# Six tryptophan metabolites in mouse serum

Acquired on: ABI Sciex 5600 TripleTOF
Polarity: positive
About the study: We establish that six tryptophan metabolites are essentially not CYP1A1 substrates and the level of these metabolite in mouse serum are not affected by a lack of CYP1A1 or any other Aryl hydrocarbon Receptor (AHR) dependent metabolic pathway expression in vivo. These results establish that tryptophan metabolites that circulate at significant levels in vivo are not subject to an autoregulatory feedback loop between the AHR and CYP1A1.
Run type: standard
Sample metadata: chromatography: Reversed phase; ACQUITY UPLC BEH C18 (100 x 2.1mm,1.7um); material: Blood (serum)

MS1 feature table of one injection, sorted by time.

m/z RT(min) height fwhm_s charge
824.5792 18.48 1.5e3 13 -
822.5965 18.52 4.5e3 106 -
786.6791 18.52 2.9e3 13 -
848.6069 18.52 1.6e3 23 -
829.5826 18.52 1.6e3 18 1
876.5738 18.52 1.6e3 52 -
897.0944 18.52 1.5e3 21 -
718.5730 18.56 3.2e3 28 -
771.6082 18.56 3.1e3 36 -
839.5615 18.56 2.8e3 28 -
820.8706 18.56 2.7e3 26 -
796.5735 18.56 2.4e3 47 -
813.5418 18.56 1.8e3 21 -
815.5671 18.56 1.4e3 21 -
896.0463 18.61 2.8e3 67 -
795.5755 18.61 1.8e3 10 -
825.5709 18.61 1.4e3 16 -
811.6017 18.65 9.2e5 36 -
818.8540 18.65 5.2e3 70 -
784.1062 18.65 5.0e3 31 -
808.0159 18.65 2.9e3 47 -
838.5544 18.65 2.6e3 26 -
802.5853 18.65 2.5e3 47 -
759.6276 18.65 2.0e3 13 -
799.5928 18.65 1.8e3 21 -
819.8652 18.69 4.4e3 41 -
838.6099 18.69 4.1e3 16 -
810.7152 18.69 3.3e3 31 -
796.6104 18.69 3.1e3 23 -
793.7110 18.69 2.5e3 26 -
874.5725 18.69 2.3e3 16 -
800.5667 18.69 2.0e3 13 -
868.7002 18.69 1.6e3 28 -
782.1046 18.69 1.3e3 16 -
816.5540 18.74 2.0e3 21 -
361.1642 18.74 1.8e3 41 -
810.5984 18.78 5.7e5 212 -
785.0916 18.78 3.9e3 34 1
420.7572 18.78 2.1e3 28 -
871.8754 18.78 2.1e3 16 -
775.5887 18.78 1.8e3 13 -
823.6012 18.78 1.5e3 21 -
833.5835 18.82 1.6e4 184 -
857.5831 18.82 5.2e3 39 -
820.6163 18.82 4.8e3 18 1
784.0960 18.82 3.7e3 23 1
794.5619 18.82 3.6e3 18 -
814.0576 18.82 2.4e3 26 -
411.7656 18.82 2.2e3 28 -
809.6518 18.82 2.1e3 18 -
828.5514 18.82 2.1e3 36 -
920.2107 18.82 2.0e3 39 -
744.5840 18.82 1.9e3 34 -
184.0718 18.82 1.8e3 23 -
842.9790 18.82 1.4e3 16 -
746.5688 18.86 5.9e3 39 1
810.0867 18.86 3.4e3 16 -
769.5535 18.86 2.5e3 31 -
799.6032 18.86 2.3e3 31 -
839.0692 18.86 2.2e3 16 -
816.5674 18.86 1.9e3 36 -
789.6079 18.91 1.8e4 344 1
768.5665 18.91 6.5e3 13 -
814.6126 18.91 4.8e3 218 -
424.7755 18.91 3.5e3 57 -
876.5826 18.91 2.1e3 23 -
840.5649 18.91 2.0e3 28 1
832.5793 18.95 3.2e4 168 -
763.5923 18.95 4.6e3 233 1
842.5703 18.95 2.3e3 16 -
809.6444 18.95 2.2e3 21 -
784.6809 18.95 1.9e3 39 -
420.7625 18.95 1.9e3 34 -
831.5677 18.95 1.9e3 16 -
900.5741 18.95 1.9e3 18 -
834.5978 18.99 1.2e5 78 1
808.0594 18.99 3.5e3 18 -
858.5898 18.99 2.7e3 28 -
825.5526 18.99 2.3e3 26 -
721.5887 18.99 2.1e3 26 -
797.6432 18.99 2.0e3 18 -
806.0679 18.99 1.5e3 28 -
848.5546 18.99 1.5e3 28 -
821.5823 19.04 4.6e3 18 -
785.6481 19.04 4.2e3 23 -
795.5688 19.04 3.9e3 13 -
870.8189 19.04 3.6e3 31 -
784.0811 19.04 3.3e3 16 -
794.5741 19.04 3.0e3 8 -
821.0819 19.04 2.4e3 44 -
809.0341 19.04 2.0e3 23 -
801.5652 19.04 1.9e3 21 -
834.0872 19.04 1.7e3 10 -
826.5959 19.04 1.6e3 18 -
795.6037 19.04 1.6e3 23 -
833.6509 19.04 1.5e3 23 -
404.7913 19.04 1.4e3 18 -
920.2046 19.04 1.4e3 18 -
856.5800 19.08 8.2e3 39 -
412.7760 19.08 3.8e3 39 2
747.5749 19.08 2.9e3 10 -
817.5735 19.08 2.6e3 18 -
767.5372 19.08 2.5e3 26 -
780.5566 19.08 1.9e3 23 -
796.5896 19.08 1.8e3 21 -
822.0966 19.08 1.6e3 28 -
425.2779 19.12 2.4e3 31 -
800.5839 19.12 2.3e3 31 -
809.0801 19.12 2.0e3 26 -
908.5035 19.12 1.9e3 41 1
805.5698 19.12 1.5e3 13 -
880.5480 19.12 1.4e3 13 -
933.5047 19.12 1.4e3 23 -
819.8558 19.17 2.0e3 23 -
798.0885 19.17 1.6e3 21 -
859.5935 19.17 1.5e3 23 -
833.0820 19.17 1.4e3 10 -
821.0740 19.21 2.2e3 13 -
932.5050 19.25 1.6e3 23 -
241.8829 19.56 2.0e3 26 -
